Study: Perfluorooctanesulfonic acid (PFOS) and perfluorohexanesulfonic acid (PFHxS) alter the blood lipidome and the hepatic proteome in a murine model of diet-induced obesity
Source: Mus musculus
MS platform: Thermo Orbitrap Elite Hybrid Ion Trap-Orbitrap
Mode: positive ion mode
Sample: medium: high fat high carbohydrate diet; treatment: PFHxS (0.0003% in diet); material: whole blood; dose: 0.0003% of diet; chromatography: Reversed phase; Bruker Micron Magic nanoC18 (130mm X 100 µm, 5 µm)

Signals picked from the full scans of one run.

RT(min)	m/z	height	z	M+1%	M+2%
38.76	415.357	9.3e2	-	-	-
38.76	698.059	8.6e2	-	-	-
38.81	492.052	6.6e3	-	-	-
38.81	353.344	3.1e3	-	-	-
38.81	549.056	1.7e3	-	-	-
38.81	683.006	1.6e3	-	-	-
38.81	610.985	1.4e3	-	-	-
38.81	509.166	9.7e2	-	-	-
38.81	893.229	8.4e2	-	-	-
38.86	473.076	6.4e3	1	32	-
38.86	565.087	2.5e3	-	-	-
38.86	857.184	1.2e3	1	63	-
38.86	361.234	8.7e2	-	-	-
38.86	567.068	8.7e2	-	-	-
38.86	354.666	7.6e2	-	-	-
38.92	476.313	1.6e3	-	-	-
38.92	355.364	9.6e2	-	-	-
38.92	791.561	9.0e2	-	-	-
38.92	537.967	7.8e2	-	-	-
38.95	361.031	1.3e3	-	-	-
38.95	499.128	1.0e3	-	-	-
38.95	363.250	8.3e2	-	-	-
38.98	603.156	2.3e3	-	-	-
38.98	491.084	2.0e3	-	-	-
38.98	499.145	1.2e3	-	-	-
38.98	1073.307	8.9e2	-	-	-
38.98	508.084	7.9e2	-	-	-
39.02	460.987	1.5e3	-	-	-
39.02	355.349	1.2e3	-	-	-
39.02	566.087	9.8e2	-	-	-
39.02	355.450	9.4e2	-	-	-
39.07	781.186	4.2e3	1	62	-
39.07	401.254	2.6e3	-	-	-
39.07	494.323	1.9e3	-	-	-
39.07	577.104	1.1e3	-	-	-
39.07	800.615	9.4e2	-	-	-
39.07	623.092	8.1e2	-	-	-
39.09	784.582	6.1e3	-	-	-
39.09	354.796	1.2e3	-	-	-
39.09	354.781	1.1e3	-	-	-
